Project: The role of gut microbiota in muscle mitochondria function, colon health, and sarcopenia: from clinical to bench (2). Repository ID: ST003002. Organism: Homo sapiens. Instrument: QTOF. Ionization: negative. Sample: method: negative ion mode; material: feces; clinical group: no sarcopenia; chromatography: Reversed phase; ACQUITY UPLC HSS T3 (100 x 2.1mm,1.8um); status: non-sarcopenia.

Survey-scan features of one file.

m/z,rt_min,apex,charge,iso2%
188.137,6.01,8.9e2,-,-
311.998,6.01,4.5e2,-,-
393.194,6.01,4.3e2,-,-
103.977,6.01,3.6e2,-,-
281.175,6.01,2.7e2,-,-
464.300,6.02,8.1e2,-,-
981.015,6.03,3.6e2,-,-
211.000,6.03,3.0e2,-,-
272.111,6.03,2.9e2,-,-
119.037,6.04,3.5e2,-,-
183.139,6.04,2.5e2,-,-
173.118,6.04,2.5e2,-,-
327.111,6.05,3.8e2,-,-
330.086,6.06,1.0e3,-,-
391.982,6.06,9.1e2,-,-
356.006,6.06,8.6e2,-,-
389.985,6.06,7.7e2,-,-
167.144,6.06,5.8e2,-,-
314.118,6.06,5.7e2,-,-
349.092,6.06,3.2e2,-,-
275.185,6.07,2.7e2,-,-
181.937,6.07,2.9e2,-,-
313.995,6.09,3.3e2,-,-
227.129,6.10,4.1e2,-,-
209.903,6.10,3.6e2,-,-
923.380,6.10,3.6e2,-,-
261.813,6.11,3.2e2,-,-
500.249,6.12,7.0e2,-,-
473.230,6.12,5.2e2,-,-
222.831,6.13,5.2e2,-,-
195.770,6.13,4.8e2,-,-
253.827,6.13,3.8e2,-,-
206.975,6.14,3.8e2,-,-
257.174,6.15,3.0e2,-,-
141.128,6.16,8.5e2,-,-
145.864,6.16,3.3e2,-,-
593.332,6.16,3.3e2,-,-
158.847,6.16,3.3e2,-,-
116.972,6.16,2.9e2,-,-
487.235,6.16,2.5e2,-,-
125.874,6.17,5.6e2,-,-
218.006,6.17,3.3e2,-,-
215.165,6.17,3.2e2,-,-
186.122,6.18,3.2e2,-,-
331.248,6.18,2.8e2,-,-
471.240,6.20,8.7e2,-,-
209.903,6.20,5.2e2,-,-
981.015,6.21,3.0e2,-,-
578.222,6.22,7.0e2,-,-
946.384,6.22,5.4e2,2,-
249.015,6.23,8.2e2,-,-
517.192,6.24,9.0e2,-,-
544.214,6.24,8.6e2,-,-
557.206,6.24,7.0e2,-,-
586.099,6.24,7.0e2,-,-
159.044,6.24,5.2e2,-,-
160.810,6.24,3.6e2,-,-
204.030,6.24,3.0e2,-,-
136.891,6.24,2.7e2,-,-
573.230,6.25,9.4e2,-,-
584.101,6.25,8.4e2,-,-
624.075,6.25,4.5e2,-,-
541.241,6.25,3.3e2,-,-
299.185,6.27,4.6e2,-,-
337.107,6.27,3.4e2,-,-
241.793,6.27,2.9e2,-,-
279.159,6.27,2.8e2,-,-
520.217,6.27,7.0e2,-,-
493.198,6.28,7.0e2,-,-
257.175,6.29,4.1e2,-,-
206.975,6.30,3.7e2,-,-
418.324,6.30,2.8e2,-,-
405.263,6.32,9.5e2,-,-
211.000,6.32,3.0e2,-,-
158.847,6.34,3.2e2,-,-
415.214,6.35,7.7e2,-,-
200.905,6.35,3.8e2,-,-
499.916,6.36,2.8e2,-,-
116.972,6.36,2.7e2,-,-
366.173,6.37,4.2e2,-,-
211.000,6.37,2.9e2,-,-
241.144,6.39,2.9e2,-,-
842.355,6.40,8.4e2,2,-
136.891,6.40,3.5e2,-,-
103.977,6.40,3.4e2,-,-
602.294,6.40,3.3e2,-,-
327.217,6.42,3.1e2,-,-
634.887,6.42,2.7e2,-,-
908.376,6.42,1.0e3,2,-
222.832,6.42,4.7e2,-,-
177.845,6.46,4.5e2,-,-
218.006,6.46,3.5e2,-,-
375.183,6.47,4.0e2,-,-
197.930,6.49,3.8e2,-,-
967.389,6.49,3.7e2,2,-
116.972,6.49,2.7e2,-,-
241.793,6.50,2.9e2,-,-
329.232,6.51,7.6e2,-,-
241.144,6.52,3.0e2,-,-
103.977,6.52,2.7e2,-,-
